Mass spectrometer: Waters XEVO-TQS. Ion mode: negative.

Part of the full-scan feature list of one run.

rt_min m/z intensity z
4.70 164.850 5.2e6 -
4.70 187.001 2.4e6 -
4.70 498.247 1.9e6 -
4.74 165.362 2.8e6 -
4.74 168.947 2.0e6 -
4.79 164.529 4.4e6 -
4.79 186.937 2.2e6 -
4.79 150.445 1.7e6 -
4.83 165.298 3.7e6 -
4.83 89.174 2.1e6 -
4.88 200.894 2.6e6 -
4.88 92.823 1.8e6 -
4.92 120.802 2.6e6 -
4.92 255.886 2.1e6 -
5.01 116.769 2.0e6 -
5.05 179.639 2.8e6 -
5.05 120.994 2.6e6 -
5.05 117.025 2.4e6 -
5.05 341.285 2.3e6 -
5.09 147.179 2.2e6 -
5.14 164.465 2.3e6 -
5.18 164.914 4.9e6 -
5.23 173.108 2.7e6 -
5.27 200.958 2.3e6 -
5.31 120.674 2.3e6 -
5.36 121.186 4.0e6 -
5.36 450.814 2.0e6 -
5.36 186.809 1.9e6 -
5.40 201.150 2.6e6 -
5.40 201.022 2.1e6 -
5.40 233.031 1.8e6 -
5.40 127.909 1.8e6 -
5.45 216.514 2.0e6 -
5.45 340.645 1.9e6 -
5.49 118.817 2.4e6 -
5.49 268.946 1.8e6 -
5.53 118.753 1.8e6 -
5.58 155.054 1.9e6 -
5.58 498.823 1.9e6 -
5.62 121.058 2.6e6 -
5.67 147.115 2.3e6 -
5.67 147.051 2.0e6 -
5.71 449.725 2.7e6 -
5.75 119.137 2.5e6 -
5.75 136.808 2.0e6 -
5.80 121.250 2.4e6 -
5.80 450.750 2.2e6 -
5.80 115.168 1.9e6 -
5.80 255.950 1.8e6 -
5.84 114.656 1.8e6 -
5.84 232.775 1.8e6 -
5.89 114.720 2.4e6 -
5.89 269.330 1.8e6 -
6.02 146.795 2.4e6 -
6.02 269.074 1.8e6 -
6.06 264.913 1.8e6 -
6.15 255.566 3.0e6 -
6.15 156.975 2.1e6 -
6.15 128.037 1.9e6 -
6.19 264.977 1.9e6 -
6.19 114.592 1.7e6 -
6.24 165.362 3.4e6 -
6.24 121.186 3.3e6 -
6.24 116.704 2.6e6 -
6.24 116.769 2.0e6 -
6.24 115.040 1.9e6 -
6.24 77.009 1.9e6 -
6.32 269.266 1.8e6 -
6.37 499.015 2.2e6 -
6.37 128.229 1.9e6 -
6.41 293.081 1.9e6 -
6.54 154.542 2.2e6 -
6.54 201.022 1.7e6 -
6.59 197.180 2.6e6 -
6.63 256.398 2.0e6 -
6.63 196.860 1.9e6 -
6.68 94.552 2.1e6 -
6.68 451.390 1.7e6 -
6.72 265.233 2.2e6 -
6.72 264.657 1.8e6 -
6.76 127.973 1.8e6 -
6.81 120.674 2.4e6 -
6.81 194.748 1.9e6 -
6.85 119.073 2.3e6 -
6.85 136.936 2.0e6 -
6.90 232.967 1.9e6 -
6.94 154.862 2.9e6 -
6.98 121.314 1.9e6 -
7.03 136.744 1.9e6 -
7.03 95.320 1.9e6 -
7.11 154.478 2.1e6 -
7.16 59.402 1.7e6 -
7.20 165.234 4.7e6 -
7.20 165.106 4.5e6 -
7.20 265.041 2.3e6 -
7.20 256.206 2.1e6 -
7.20 121.122 2.0e6 -
7.25 165.042 6.3e6 -
7.25 164.978 5.6e6 -
7.25 97.113 4.5e6 -
7.25 217.027 3.3e6 -
7.25 165.298 3.2e6 -
7.25 96.793 3.0e6 -
7.25 240.970 2.0e6 -
7.29 216.963 4.4e6 -
7.29 96.921 3.5e6 -
7.29 97.049 3.5e6 -
7.29 96.601 3.5e6 -
7.29 97.177 3.4e6 -
7.29 216.835 3.2e6 -
7.29 96.729 3.1e6 -
7.29 96.665 3.1e6 -
7.29 216.771 3.1e6 -
7.29 97.241 3.0e6 -
7.29 96.537 2.5e6 -
7.29 121.250 2.4e6 -
7.29 194.427 1.9e6 -
7.29 127.781 1.9e6 -
7.29 134.823 1.7e6 -
7.33 96.985 4.3e6 -
7.33 96.857 3.1e6 -
7.33 97.305 2.0e6 -
7.33 157.039 1.8e6 -
7.38 194.812 3.3e6 -
7.38 194.619 2.2e6 -
7.38 208.960 2.0e6 -
7.38 200.958 1.8e6 -
7.42 118.945 2.0e6 -
7.47 120.802 2.6e6 -
7.55 154.542 2.5e6 -
7.55 196.860 2.4e6 -
7.55 217.347 2.4e6 -
7.55 216.514 1.9e6 -
7.60 216.707 3.2e6 -
7.60 216.642 2.3e6 -
7.60 197.244 2.0e6 -
7.64 217.283 2.1e6 -
7.64 498.887 2.0e6 -
7.69 216.450 2.1e6 -
7.73 287.063 1.8e6 -
7.77 217.155 4.2e6 -
7.77 217.219 3.7e6 -
7.77 127.652 1.9e6 -
7.77 150.509 1.7e6 -
7.82 217.091 2.9e6 -
7.82 128.165 2.4e6 -
7.82 127.845 2.0e6 -
7.86 264.657 1.9e6 -
7.91 117.153 1.9e6 -
7.91 117.217 1.9e6 -
7.91 210.881 1.8e6 -
7.91 225.093 1.8e6 -
7.95 225.221 1.7e6 -
7.99 196.924 2.9e6 -
7.99 115.040 2.4e6 -
7.99 155.182 2.3e6 -
7.99 216.578 2.0e6 -
7.99 197.116 2.0e6 -
8.04 76.881 1.8e6 -
8.08 197.052 3.0e6 -
8.12 136.872 2.1e6 -
8.17 137.192 1.8e6 -
8.26 127.781 2.5e6 -
8.26 257.167 1.7e6 -
8.30 117.025 1.8e6 -
8.34 116.704 2.5e6 -
8.34 116.769 2.2e6 -
8.34 292.825 2.1e6 -
8.34 250.829 2.0e6 -
8.34 211.201 1.7e6 -
8.39 95.320 2.8e6 -
8.39 116.961 2.7e6 -
8.39 127.973 2.5e6 -
8.39 251.149 1.8e6 -
8.39 155.310 1.7e6 -
8.48 172.852 6.5e6 -
8.48 232.519 2.7e6 -
8.52 194.619 4.1e6 -
8.52 154.734 3.0e6 -
8.52 232.455 2.2e6 -
8.52 154.606 2.2e6 -
8.52 232.391 2.1e6 -
8.52 120.674 2.0e6 -
8.52 211.009 2.0e6 -
8.56 154.798 3.4e6 -
8.56 196.988 2.7e6 -
8.56 154.670 2.6e6 -
8.56 293.017 2.5e6 -
8.56 251.085 1.9e6 -
8.56 194.363 1.8e6 -
8.61 119.137 3.2e6 -
8.61 208.640 2.8e6 -
8.61 208.960 2.1e6 -
8.61 195.260 1.9e6 -
8.61 336.868 1.8e6 -
8.61 77.137 1.7e6 -
8.65 197.116 3.0e6 -
8.65 165.362 2.3e6 -
8.65 264.593 2.1e6 -
8.65 128.229 1.8e6 -
8.65 196.732 1.8e6 -
8.70 232.775 3.7e6 -
8.70 155.054 3.1e6 -
8.70 232.647 2.6e6 -
8.70 265.361 2.0e6 -
8.74 95.256 5.0e6 -
8.74 155.118 2.8e6 -
8.74 209.152 2.0e6 -
8.74 208.576 1.9e6 -
8.78 94.872 6.3e6 -
8.78 196.668 3.4e6 -
8.78 208.448 2.0e6 -
8.83 173.108 6.4e6 -
8.83 172.916 6.1e6 -
8.83 173.044 6.0e6 -
8.83 172.596 4.7e6 -
8.83 173.236 4.2e6 -
8.83 232.967 3.1e6 -
8.83 172.404 2.1e6 -
8.83 137.128 2.0e6 -
8.87 172.788 7.6e6 -
8.87 172.724 6.4e6 -
8.87 95.192 5.9e6 -
8.87 173.172 5.6e6 -
8.87 154.990 3.3e6 -
8.87 232.839 3.2e6 -
8.87 232.903 2.7e6 -
8.87 173.300 2.7e6 -
8.87 173.364 2.2e6 -
8.87 292.633 2.1e6 -
8.92 195.068 3.1e6 -
8.92 197.180 2.9e6 -
8.92 196.540 2.2e6 -
8.92 233.096 2.1e6 -
8.96 95.064 6.9e6 -
8.96 95.128 6.5e6 -
8.96 154.862 3.0e6 -
8.96 286.679 1.8e6 -
9.00 194.748 3.3e6 -
9.00 172.468 3.1e6 -
9.00 208.896 2.9e6 -
9.00 155.246 2.3e6 -
9.00 154.478 2.3e6 -
9.00 194.427 2.3e6 -
9.00 292.761 2.1e6 -
9.05 172.980 6.6e6 -
9.05 172.532 5.1e6 -
9.05 196.796 3.0e6 -
9.05 194.684 2.7e6 -
9.05 208.832 2.7e6 -
9.05 286.615 2.5e6 -
9.09 172.660 5.2e6 -
9.09 233.031 3.6e6 -
9.09 195.004 3.4e6 -
9.09 232.711 3.1e6 -
9.09 194.555 2.7e6 -
9.09 286.551 2.7e6 -
9.09 233.160 2.4e6 -
9.09 286.423 2.3e6 -
9.09 117.217 2.3e6 -
9.09 286.743 2.1e6 -
9.09 314.014 2.0e6 -
9.14 194.619 4.3e6 -
9.14 194.940 3.2e6 -
9.14 195.132 3.0e6 -
9.14 197.116 2.8e6 -
9.18 194.812 3.9e6 -
9.18 94.488 3.1e6 -
9.18 194.491 2.7e6 -
9.18 116.897 2.6e6 -
9.18 115.040 2.6e6 -
9.18 118.753 2.4e6 -
9.18 208.768 2.4e6 -
9.18 256.911 1.7e6 -
9.22 154.926 3.6e6 -
9.22 117.089 2.7e6 -
9.22 208.512 2.2e6 -
9.22 293.081 1.9e6 -
9.27 194.876 4.3e6 -
9.27 232.583 2.9e6 -
9.27 208.704 2.0e6 -
9.31 94.744 7.0e6 -
9.31 94.808 6.4e6 -
9.31 118.945 3.0e6 -
9.31 116.833 1.8e6 -
9.35 94.616 5.4e6 -
9.35 94.552 5.3e6 -
9.40 94.936 7.4e6 -
9.40 119.073 3.6e6 -
9.40 77.009 2.6e6 -
9.49 265.233 2.8e6 -
9.57 209.088 2.7e6 -
9.57 116.897 2.4e6 -
9.62 95.000 6.4e6 -
9.62 94.680 5.4e6 -
9.62 286.871 1.9e6 -
9.62 137.192 1.9e6 -
9.62 252.749 1.7e6 -
9.66 119.009 2.8e6 -
9.66 76.881 2.3e6 -
9.66 274.644 1.8e6 -
9.66 77.137 1.8e6 -
9.71 119.265 2.3e6 -
9.71 156.847 1.9e6 -
9.71 76.753 1.8e6 -
9.75 119.201 3.6e6 -
9.75 118.817 2.4e6 -
9.75 632.412 2.1e6 -
9.75 266.897 1.9e6 -
9.79 76.689 2.3e6 -
9.84 256.462 2.8e6 -
9.84 185.016 2.5e6 -
9.93 266.513 2.4e6 -
9.93 76.625 1.8e6 -
9.93 77.073 1.7e6 -
9.97 264.785 3.0e6 -
9.97 116.833 1.8e6 -
9.97 76.561 1.8e6 -
10.01 264.977 3.1e6 -
10.06 284.118 2.5e6 -
10.06 196.604 2.1e6 -
10.06 256.526 2.1e6 -
10.06 118.689 2.0e6 -
10.06 76.817 2.0e6 -
10.10 265.041 3.8e6 -
10.10 282.646 3.5e6 -
10.10 451.774 2.0e6 -
10.15 135.911 1.9e6 -
10.15 119.329 1.9e6 -
10.15 59.402 1.8e6 -
10.19 479.555 2.1e6 -
10.23 265.297 4.0e6 -
10.23 269.074 2.1e6 -
10.28 114.912 1.9e6 -
10.32 267.282 3.4e6 -
10.32 264.913 2.8e6 -
10.32 267.346 2.0e6 -
10.36 283.606 4.5e6 -
10.36 576.276 2.0e6 -
10.41 325.153 2.4e6 -
10.41 151.661 2.0e6 -
10.45 264.721 4.2e6 -
10.45 255.758 3.1e6 -
10.45 265.105 2.5e6 -
10.45 266.705 2.3e6 -
10.45 269.010 2.0e6 -
10.50 93.080 2.9e6 -
10.50 227.142 1.8e6 -
10.50 282.582 1.8e6 -
10.54 267.025 2.1e6 -
10.54 498.567 1.9e6 -
10.54 452.222 1.8e6 -
10.54 292.825 1.8e6 -
10.58 478.851 2.4e6 -
10.63 478.339 4.6e6 -
10.63 152.173 2.1e6 -
10.63 93.336 2.0e6 -
10.67 478.979 2.5e6 -
10.67 268.818 2.4e6 -
10.67 114.784 2.0e6 -
10.67 264.593 1.8e6 -
10.67 168.883 1.7e6 -
10.72 478.147 6.7e6 -
10.72 180.151 5.5e6 -
10.72 268.946 2.3e6 -
10.72 114.976 2.0e6 -
10.72 115.040 1.9e6 -
10.76 284.438 2.7e6 -
10.76 151.725 1.9e6 -
10.76 268.882 1.8e6 -
10.80 256.398 3.0e6 -
10.80 479.235 2.1e6 -
10.80 477.635 1.9e6 -
10.85 256.014 3.6e6 -
10.89 451.390 3.8e6 -
10.89 451.006 3.7e6 -
10.89 267.089 1.8e6 -
10.94 269.202 2.1e6 -
10.94 266.641 2.1e6 -
10.94 479.107 1.9e6 -
10.94 136.040 1.9e6 -
10.94 498.567 1.9e6 -
10.98 450.750 5.4e6 -
10.98 451.070 3.9e6 -
10.98 256.206 2.8e6 -
10.98 266.769 2.2e6 -
10.98 180.471 2.1e6 -
10.98 135.975 1.7e6 -
11.02 478.531 5.0e6 -
11.02 450.878 3.7e6 -
11.02 283.734 3.0e6 -
11.02 283.798 2.9e6 -
11.02 499.143 1.7e6 -
11.07 451.198 4.3e6 -
11.07 152.045 2.1e6 -
11.11 477.763 4.2e6 -
11.11 173.172 2.6e6 -
11.11 168.947 2.6e6 -
11.11 136.168 2.5e6 -
11.11 283.926 2.4e6 -
